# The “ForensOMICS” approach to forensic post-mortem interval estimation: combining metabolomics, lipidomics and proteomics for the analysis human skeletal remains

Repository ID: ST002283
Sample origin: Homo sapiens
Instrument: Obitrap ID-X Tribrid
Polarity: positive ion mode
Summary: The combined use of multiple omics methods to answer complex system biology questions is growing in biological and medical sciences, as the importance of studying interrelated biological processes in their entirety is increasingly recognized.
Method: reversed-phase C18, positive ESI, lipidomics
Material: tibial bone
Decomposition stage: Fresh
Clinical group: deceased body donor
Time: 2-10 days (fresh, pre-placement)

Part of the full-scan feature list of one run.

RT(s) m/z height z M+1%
98 833.933 5.3e5 - -
98 694.354 5.2e5 - -
98 623.318 8.1e5 - -
98 595.324 7.8e5 - -
98 469.242 6.3e5 - -
98 511.253 6.2e5 - -
98 667.380 5.8e5 - -
98 483.258 5.7e5 - -
98 725.398 5.6e5 - -
98 665.331 5.5e5 - -
98 566.295 5.5e5 - -
98 623.353 5.4e5 - -
98 727.377 5.4e5 - -
98 607.325 5.3e5 - -
98 568.274 5.1e5 - -
99 525.269 9.2e5 - -
99 580.311 8.5e5 - -
99 410.205 7.1e5 - -
99 622.323 6.8e5 - -
99 608.307 6.6e5 - -
99 440.216 6.6e5 - -
99 382.211 6.6e5 - -
99 770.384 6.3e5 - -
99 800.396 5.8e5 - -
99 453.248 5.8e5 - -
99 538.301 5.6e5 - -
99 415.255 5.6e5 - -
99 661.332 5.5e5 - -
99 632.304 5.3e5 - -
99 546.267 5.2e5 - -
99 527.332 5.2e5 - -
99 550.299 5.2e5 - -
99 489.245 9.2e5 - -
99 517.240 9.0e5 - -
99 547.250 7.9e5 - -
99 533.234 7.6e5 - -
99 398.205 7.6e5 - -
99 476.214 6.9e5 - -
99 463.230 6.7e5 - -
99 687.347 6.6e5 - -
99 554.296 6.4e5 - -
99 505.318 6.3e5 - -
99 406.172 6.2e5 - -
99 462.198 6.0e5 - -
99 518.273 5.7e5 - -
99 576.278 5.7e5 - -
99 549.268 5.7e5 - -
99 367.199 5.4e5 - -
99 704.371 5.3e5 - -
99 659.316 5.2e5 - -
99 450.198 5.2e5 - -
99 389.181 5.2e5 - -
100 388.256 3.6e6 1 20
100 525.290 3.3e6 - -
100 569.315 2.4e6 - -
100 487.363 1.6e6 - -
100 613.341 1.5e6 - -
100 657.369 1.2e6 - -
100 531.389 1.2e6 - -
100 663.467 1.2e6 - -
100 443.336 1.1e6 - -
100 575.414 1.1e6 - -
100 481.243 1.1e6 - -
100 424.221 8.3e5 - -
100 519.256 8.0e5 - -
100 447.235 7.1e5 - -
100 578.294 7.0e5 - -
100 454.231 6.6e5 - -
100 777.428 6.4e5 - -
100 645.338 6.3e5 - -
100 701.395 6.1e5 - -
100 429.320 6.0e5 - -
100 562.299 5.8e5 - -
100 376.198 5.7e5 - -
100 505.241 5.6e5 - -
100 404.193 5.2e5 - -
100 560.283 5.2e5 - -
100 497.274 5.2e5 - -
100 816.497 5.1e5 - -
100 434.203 9.4e5 - -
100 371.230 8.8e5 - -
100 448.219 7.3e5 - -
100 630.325 7.2e5 1 42
100 602.293 6.5e5 - -
100 378.213 6.0e5 - -
100 363.166 5.8e5 - -
100 503.261 5.8e5 - -
100 432.224 5.6e5 - -
100 417.176 5.4e5 - -
100 418.208 5.4e5 - -
100 475.266 5.2e5 - -
101 397.210 1.6e6 - -
101 412.221 1.0e6 - -
101 476.290 6.6e5 - -
101 728.445 6.2e5 - -
101 453.212 6.1e5 - -
101 659.353 5.3e5 - -
101 517.277 5.1e5 - -
101 395.194 6.2e5 - -
103 419.192 1.5e6 - -
103 689.930 5.9e5 2 49
103 355.199 2.3e6 - -
103 601.878 1.4e6 - -
103 623.891 1.2e6 - -
103 645.904 1.1e6 2 40
103 353.183 6.2e5 - -
103 640.391 5.5e5 - -
103 365.182 5.1e5 - -
104 667.416 9.6e5 2 102
105 513.323 3.6e6 2 61
105 579.363 3.0e6 2 60
105 557.349 2.8e6 2 93
105 623.389 2.5e6 1 22
105 601.376 2.0e6 1 34
105 491.812 1.9e6 2 40
105 377.181 1.8e6 - -
105 1008.611 1.5e6 1 58
105 383.231 1.3e6 - -
105 645.403 1.2e6 1 36
105 405.213 1.0e6 - -
105 1052.638 1.0e6 - -
105 398.276 9.0e5 - -
105 381.215 7.8e5 - -
105 442.303 7.5e5 - -
105 1096.663 7.5e5 - -
105 684.418 7.4e5 - -
105 432.264 7.2e5 - -
105 375.166 7.2e5 - -
105 689.429 7.0e5 - -
105 403.197 6.9e5 - -
105 474.235 6.6e5 - -
105 486.329 6.5e5 - -
105 741.459 6.3e5 - -
105 763.473 5.7e5 2 60
107 491.311 3.4e6 - -
107 469.297 2.9e6 2 55
107 920.559 2.5e6 1 59
107 675.420 1.9e6 1 41
107 697.434 1.6e6 2 82
107 964.586 1.5e6 1 64
107 447.285 1.5e6 2 44
107 719.447 9.7e5 2 106
107 536.340 9.4e5 - -
107 397.246 8.3e5 - -
107 514.327 7.8e5 - -
107 354.250 5.6e5 - -
110 633.306 5.1e5 - -
111 612.376 3.3e6 1 31
111 609.381 3.2e6 2 79
111 631.394 2.9e6 2 71
111 1112.675 2.7e6 1 59
111 653.408 2.3e6 2 74
111 1156.701 1.9e6 1 67
111 568.350 1.6e6 1 39
111 675.922 1.4e6 1 19
111 809.410 1.2e6 1 40
111 765.384 1.0e6 1 34
111 741.482 9.2e5 2 86
111 853.436 9.1e5 1 30
111 721.359 9.0e5 - -
111 1001.526 9.0e5 1 57
111 957.499 8.5e5 1 64
111 677.332 8.0e5 - -
111 635.416 7.9e5 - -
111 1045.551 7.6e5 1 52
111 1089.578 7.4e5 1 51
111 547.363 7.0e5 - -
111 409.258 7.0e5 - -
111 1168.853 6.9e5 - -
111 763.494 6.7e5 2 70
111 719.470 6.7e5 2 62
111 785.507 6.7e5 2 79
111 913.473 6.6e5 - -
111 922.565 6.0e5 - -
111 1124.827 5.9e5 1 60
111 679.442 5.8e5 - -
111 1133.604 5.6e5 - -
111 591.390 5.5e5 - -
111 1080.801 5.5e5 - -
111 901.627 5.4e5 2 79
111 807.520 5.3e5 2 71
111 723.468 5.2e5 - -
111 1036.775 5.1e5 - -
112 521.329 3.4e6 2 73
112 499.316 2.3e6 2 56
112 727.452 6.0e5 2 96
112 524.324 9.9e5 1 29
113 705.941 6.7e5 - -
115 683.426 1.2e6 2 97
115 477.303 1.0e6 2 51
115 705.439 8.2e5 1 57
115 675.443 5.2e5 - -
115 480.298 5.9e5 - -
115 734.525 5.2e5 - -
116 639.400 2.5e6 2 78
116 661.413 1.6e6 2 83
116 617.386 2.5e6 2 73
116 1128.685 1.4e6 - -
116 356.281 1.2e6 1 26
116 1172.711 1.1e6 1 73
